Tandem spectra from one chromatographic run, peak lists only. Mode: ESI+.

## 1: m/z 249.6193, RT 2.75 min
110.041 : 0.060, 120.083 : 0.052, 123.115 : 0.085, 139.050 : 0.052, 143.059 : 0.060, 145.019 : 0.161, 161.016 : 0.060, 161.063 : 0.212, 163.028 : 0.264, 164.035 : 0.073, 181.037 : 0.103, 183.083 : 0.095, 186.228 : 0.071, 189.043 : 0.278, 196.089 : 0.115, 205.090 : 0.326, 207.053 : 0.391, 227.105 : 1.000, 227.280 : 0.052, 229.107 : 0.082, 231.141 : 0.055, 233.072 : 0.108

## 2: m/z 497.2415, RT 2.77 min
437.236 : 0.110, 438.240 : 0.024, 495.242 : 1.000, 497.242 : 0.082

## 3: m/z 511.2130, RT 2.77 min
123.081 : 0.037, 126.093 : 0.040, 135.018 : 0.037, 183.091 : 0.038, 190.125 : 0.038, 205.006 : 0.035, 209.019 : 0.051, 216.124 : 0.037, 248.140 : 0.040, 251.076 : 0.092, 266.094 : 0.035, 268.076 : 0.046, 346.017 : 0.048, 365.167 : 0.049, 393.217 : 0.081, 402.155 : 0.044, 451.212 : 0.138, 451.297 : 0.040, 458.529 : 0.038, 469.266 : 0.038, 509.219 : 0.775, 511.213 : 1.000

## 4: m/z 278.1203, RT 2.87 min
109.025 : 0.114, 122.021 : 0.092, 130.074 : 0.086, 131.072 : 0.089, 137.053 : 0.095, 140.060 : 0.092, 146.027 : 0.102, 152.058 : 0.120, 159.996 : 0.108, 161.064 : 0.092, 168.054 : 0.105, 174.077 : 0.092, 179.057 : 0.095, 189.038 : 0.092, 202.068 : 0.102, 204.969 : 0.098, 205.092 : 0.114, 225.090 : 0.102, 233.068 : 0.114, 249.062 : 0.098, 251.086 : 0.169, 278.121 : 1.000

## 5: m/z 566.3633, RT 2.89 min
87.042 : 0.026, 89.059 : 0.251, 133.086 : 0.345, 134.090 : 0.021, 177.112 : 0.143, 221.138 : 0.035, 265.165 : 0.023, 309.190 : 0.021, 353.217 : 0.026, 547.333 : 0.684, 548.336 : 0.189, 549.338 : 0.040, 564.359 : 1.000, 566.363 : 0.066

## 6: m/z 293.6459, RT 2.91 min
89.058 : 0.183, 126.044 : 0.080, 145.020 : 0.143, 161.066 : 0.399, 163.027 : 0.345, 166.089 : 0.105, 181.040 : 0.124, 183.079 : 0.141, 189.045 : 0.254, 196.085 : 0.378, 205.088 : 0.067, 207.056 : 0.616, 218.102 : 0.271, 227.106 : 0.258, 233.071 : 0.360, 240.113 : 0.114, 249.119 : 0.525, 251.081 : 0.514, 259.084 : 0.150, 271.130 : 1.000, 272.131 : 0.075, 277.096 : 0.360

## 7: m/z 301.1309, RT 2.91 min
89.061 : 0.211, 133.086 : 0.237, 138.032 : 0.157, 147.036 : 0.378, 148.043 : 0.204, 160.047 : 0.625, 171.112 : 0.164, 178.999 : 0.321, 182.059 : 0.288, 204.073 : 0.686, 205.017 : 0.532, 205.077 : 0.171, 221.017 : 0.181, 226.084 : 0.288, 232.034 : 0.177, 248.041 : 0.161, 249.043 : 0.197, 270.119 : 0.184, 279.090 : 0.271, 292.053 : 0.201, 293.064 : 0.539, 301.131 : 1.000

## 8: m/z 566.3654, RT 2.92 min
87.043 : 0.025, 89.059 : 0.261, 133.086 : 0.298, 177.112 : 0.136, 221.138 : 0.041, 265.166 : 0.025, 547.332 : 0.634, 548.336 : 0.178, 549.337 : 0.039, 564.359 : 1.000, 566.364 : 0.064

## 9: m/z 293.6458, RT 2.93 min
145.017 : 0.202, 161.067 : 0.133, 163.027 : 0.303, 164.031 : 0.172, 174.073 : 0.313, 183.079 : 0.322, 189.045 : 0.460, 196.088 : 0.299, 205.092 : 0.379, 207.055 : 0.566, 218.099 : 0.195, 225.069 : 0.172, 227.105 : 0.283, 232.284 : 0.152, 233.068 : 0.170, 240.120 : 0.159, 249.117 : 0.336, 251.083 : 0.823, 262.129 : 0.138, 271.130 : 1.000, 273.129 : 0.200, 277.096 : 0.724

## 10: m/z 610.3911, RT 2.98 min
87.043 : 0.033, 89.059 : 0.274, 133.086 : 0.310, 134.089 : 0.027, 177.112 : 0.122, 221.139 : 0.033, 591.358 : 0.422, 592.360 : 0.124, 593.364 : 0.028, 608.385 : 1.000, 610.391 : 0.077

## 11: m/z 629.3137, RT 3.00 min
315.157 : 0.026, 569.317 : 0.080, 627.189 : 0.031, 627.320 : 0.936, 629.313 : 1.000

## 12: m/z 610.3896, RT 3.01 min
89.058 : 0.289, 90.062 : 0.020, 133.086 : 0.294, 177.113 : 0.097, 221.140 : 0.047, 591.358 : 0.448, 592.362 : 0.129, 593.361 : 0.031, 608.386 : 1.000, 610.392 : 0.063

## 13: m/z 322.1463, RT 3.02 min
86.095 : 0.119, 89.061 : 0.154, 103.038 : 0.166, 136.075 : 0.154, 146.038 : 0.092, 150.975 : 0.089, 164.072 : 0.267, 177.133 : 0.128, 181.063 : 0.175, 182.097 : 0.104, 190.105 : 0.134, 195.097 : 0.119, 203.080 : 0.125, 205.096 : 0.181, 207.055 : 0.246, 217.199 : 0.095, 218.099 : 0.089, 233.064 : 0.148, 234.125 : 0.095, 276.126 : 0.098, 307.128 : 0.107, 322.145 : 1.000

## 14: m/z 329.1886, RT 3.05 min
80.054 : 0.101, 89.059 : 1.000, 90.063 : 0.064, 102.068 : 0.069, 107.067 : 0.048, 122.063 : 0.087, 133.085 : 0.656, 134.089 : 0.105, 144.077 : 0.341, 166.090 : 0.506, 173.081 : 0.048, 175.094 : 0.056, 177.112 : 0.298, 178.117 : 0.056, 188.104 : 0.400, 199.092 : 0.050, 207.053 : 0.041, 210.116 : 0.157, 221.141 : 0.207, 265.170 : 0.052, 283.176 : 0.081, 327.212 : 0.044

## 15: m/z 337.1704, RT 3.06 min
89.059 : 0.136, 133.087 : 0.073, 144.078 : 0.071, 166.090 : 0.114, 177.111 : 0.043, 188.104 : 0.069, 189.047 : 0.024, 196.089 : 0.026, 207.055 : 0.044, 210.116 : 0.031, 218.097 : 0.021, 232.129 : 0.022, 233.069 : 0.031, 251.082 : 0.033, 277.097 : 0.047, 307.168 : 0.022, 315.159 : 0.074, 315.658 : 0.025, 321.127 : 0.019, 329.190 : 0.059, 329.697 : 0.019, 337.170 : 1.000

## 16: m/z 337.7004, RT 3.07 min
89.059 : 1.000, 133.085 : 0.803, 144.078 : 0.627, 163.031 : 0.213, 166.090 : 0.807, 177.110 : 0.571, 188.104 : 0.840, 189.043 : 0.285, 207.053 : 0.218, 210.117 : 0.285, 232.131 : 0.367, 233.071 : 0.290, 240.112 : 0.453, 251.083 : 0.399, 262.126 : 0.299, 277.095 : 0.480, 293.143 : 0.253, 315.156 : 0.666, 315.657 : 0.288, 321.122 : 0.383, 329.190 : 0.483, 329.689 : 0.276

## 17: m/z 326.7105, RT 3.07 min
80.054 : 0.113, 89.058 : 1.000, 102.068 : 0.062, 124.080 : 0.112, 126.099 : 0.069, 133.087 : 0.582, 136.075 : 0.116, 137.078 : 0.061, 144.077 : 0.074, 155.098 : 0.113, 164.070 : 0.651, 165.070 : 0.062, 166.096 : 0.173, 168.104 : 0.077, 177.113 : 0.444, 178.118 : 0.061, 182.081 : 0.747, 188.107 : 0.087, 199.127 : 0.103, 210.116 : 0.102, 221.142 : 0.173, 265.171 : 0.086

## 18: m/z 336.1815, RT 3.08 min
80.054 : 0.214, 89.060 : 1.000, 120.080 : 0.232, 133.087 : 0.583, 136.079 : 0.176, 143.119 : 0.155, 145.017 : 0.289, 152.067 : 0.140, 166.090 : 0.568, 177.106 : 0.137, 188.103 : 0.253, 196.092 : 0.134, 210.118 : 0.458, 217.108 : 0.179, 221.136 : 0.140, 232.126 : 0.146, 233.071 : 0.188, 251.080 : 0.345, 277.095 : 0.402, 284.137 : 0.179, 315.155 : 0.330, 318.701 : 0.152

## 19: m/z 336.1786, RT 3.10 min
89.058 : 0.856, 95.083 : 0.315, 103.037 : 0.739, 120.085 : 0.441, 124.081 : 0.360, 132.098 : 0.360, 133.084 : 0.766, 144.075 : 0.369, 155.098 : 0.549, 166.089 : 1.000, 173.081 : 0.567, 182.082 : 0.595, 188.100 : 0.478, 207.057 : 0.766, 218.097 : 0.928, 221.142 : 0.351, 235.108 : 0.360, 258.037 : 0.396, 293.143 : 0.432, 309.713 : 0.423, 321.121 : 0.369, 332.159 : 0.333

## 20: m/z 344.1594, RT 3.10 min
87.044 : 0.107, 103.073 : 0.093, 116.072 : 0.110, 127.045 : 0.110, 146.042 : 0.117, 166.087 : 0.177, 168.050 : 0.120, 177.065 : 0.110, 195.145 : 0.107, 229.062 : 0.110, 239.034 : 0.103, 239.069 : 0.110, 261.133 : 0.127, 277.106 : 0.110, 285.153 : 0.143, 305.067 : 0.120, 315.157 : 0.113, 315.880 : 0.150, 325.113 : 0.107, 325.134 : 0.117, 333.106 : 0.107, 344.158 : 1.000

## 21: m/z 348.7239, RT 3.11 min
80.054 : 0.036, 87.041 : 0.056, 89.058 : 1.000, 90.063 : 0.032, 102.068 : 0.044, 124.080 : 0.067, 133.086 : 0.731, 134.090 : 0.077, 144.077 : 0.156, 146.098 : 0.052, 155.099 : 0.205, 164.106 : 0.030, 166.093 : 0.129, 168.107 : 0.038, 177.113 : 0.467, 188.102 : 0.063, 199.126 : 0.165, 210.115 : 0.030, 221.139 : 0.176, 243.153 : 0.063, 340.214 : 0.072, 340.713 : 0.073

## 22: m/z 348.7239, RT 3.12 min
87.042 : 0.056, 89.059 : 1.000, 90.064 : 0.059, 124.081 : 0.119, 133.086 : 0.850, 144.077 : 0.128, 146.092 : 0.035, 147.046 : 0.045, 155.100 : 0.135, 166.090 : 0.142, 168.106 : 0.030, 177.112 : 0.333, 178.119 : 0.039, 188.102 : 0.058, 190.123 : 0.029, 199.126 : 0.130, 210.122 : 0.032, 221.139 : 0.146, 243.155 : 0.046, 340.208 : 0.077, 340.708 : 0.036, 347.171 : 0.046

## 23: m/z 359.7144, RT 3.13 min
89.059 : 1.000, 90.065 : 0.113, 133.086 : 0.577, 144.079 : 0.334, 166.090 : 0.556, 177.112 : 0.497, 188.104 : 0.455, 207.054 : 0.109, 210.116 : 0.500, 221.132 : 0.121, 227.171 : 0.086, 232.132 : 0.267, 240.119 : 0.120, 251.080 : 0.140, 254.146 : 0.103, 277.095 : 0.174, 295.107 : 0.099, 337.171 : 0.196, 337.668 : 0.099, 340.715 : 0.114, 351.200 : 0.360, 351.706 : 0.207

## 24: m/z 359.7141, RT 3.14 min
89.059 : 1.000, 133.085 : 0.603, 144.077 : 0.506, 166.090 : 0.530, 177.113 : 0.251, 188.102 : 0.647, 199.177 : 0.064, 205.090 : 0.075, 207.057 : 0.083, 210.118 : 0.296, 221.137 : 0.190, 227.178 : 0.112, 232.133 : 0.358, 233.070 : 0.076, 249.073 : 0.093, 251.083 : 0.134, 254.143 : 0.117, 277.102 : 0.133, 337.170 : 0.238, 337.674 : 0.131, 351.200 : 0.373, 351.706 : 0.140

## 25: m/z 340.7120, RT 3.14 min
80.054 : 0.151, 87.045 : 0.044, 89.059 : 1.000, 90.060 : 0.046, 102.067 : 0.217, 107.070 : 0.030, 111.073 : 0.039, 124.080 : 0.222, 133.085 : 0.674, 134.089 : 0.072, 146.094 : 0.196, 155.100 : 0.210, 168.108 : 0.065, 177.113 : 0.326, 178.118 : 0.043, 186.120 : 0.034, 199.129 : 0.081, 219.121 : 0.024, 221.139 : 0.057, 239.149 : 0.032, 309.190 : 0.031, 339.178 : 0.024

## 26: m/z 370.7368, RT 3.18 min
80.053 : 0.058, 87.042 : 0.065, 89.058 : 1.000, 90.062 : 0.047, 102.067 : 0.129, 122.064 : 0.048, 124.080 : 0.141, 133.087 : 0.965, 144.076 : 0.094, 146.095 : 0.060, 155.101 : 0.152, 166.090 : 0.143, 168.108 : 0.048, 177.112 : 0.558, 188.102 : 0.088, 199.125 : 0.176, 210.114 : 0.077, 221.139 : 0.169, 243.152 : 0.097, 265.163 : 0.106, 362.227 : 0.145, 362.726 : 0.066

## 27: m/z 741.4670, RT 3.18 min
87.042 : 0.064, 89.059 : 0.713, 107.070 : 0.030, 131.068 : 0.086, 133.086 : 1.000, 134.091 : 0.095, 175.098 : 0.078, 177.113 : 0.268, 178.117 : 0.066, 219.122 : 0.037, 221.137 : 0.035, 222.139 : 0.021, 223.162 : 0.021, 265.167 : 0.024, 309.191 : 0.064, 353.217 : 0.032, 441.271 : 0.023, 658.398 : 0.024, 723.438 : 0.446, 724.444 : 0.174, 725.448 : 0.036, 741.467 : 0.997

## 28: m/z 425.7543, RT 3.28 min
87.043 : 0.117, 89.058 : 1.000, 124.080 : 0.096, 133.085 : 0.540, 144.077 : 0.329, 166.090 : 0.451, 168.105 : 0.069, 177.113 : 0.441, 188.104 : 0.600, 199.126 : 0.134, 210.120 : 0.358, 221.134 : 0.107, 232.132 : 0.328, 254.144 : 0.162, 276.158 : 0.145, 277.101 : 0.087, 406.248 : 0.195, 406.752 : 0.132, 415.268 : 0.087, 417.241 : 0.817, 417.738 : 0.284, 418.249 : 0.124

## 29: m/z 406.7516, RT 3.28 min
80.053 : 0.131, 87.043 : 0.156, 88.048 : 0.034, 89.059 : 0.845, 90.063 : 0.023, 95.052 : 0.025, 102.068 : 0.136, 111.072 : 0.032, 120.078 : 0.027, 124.080 : 0.170, 131.071 : 0.052, 133.086 : 1.000, 134.088 : 0.035, 146.092 : 0.040, 155.099 : 0.384, 164.104 : 0.024, 168.103 : 0.070, 177.113 : 0.528, 199.126 : 0.147, 221.140 : 0.185, 243.152 : 0.059, 404.122 : 0.030

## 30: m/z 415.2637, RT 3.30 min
87.043 : 0.095, 89.059 : 1.000, 122.062 : 0.075, 124.082 : 0.052, 131.069 : 0.056, 133.085 : 0.613, 144.078 : 0.252, 155.098 : 0.112, 164.106 : 0.085, 166.090 : 0.172, 175.097 : 0.078, 177.113 : 0.488, 188.106 : 0.161, 199.125 : 0.069, 210.118 : 0.073, 221.139 : 0.263, 232.130 : 0.091, 243.155 : 0.150, 265.163 : 0.102, 327.197 : 0.056, 406.247 : 0.060, 406.752 : 0.078

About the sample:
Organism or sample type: Homo sapiens
Mass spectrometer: maXis
Study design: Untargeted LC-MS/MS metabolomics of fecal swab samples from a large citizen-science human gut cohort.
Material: feces
Extract: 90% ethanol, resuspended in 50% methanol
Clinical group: unhealthy (not otherwise specified)
Title: AmericanGut3K dataset
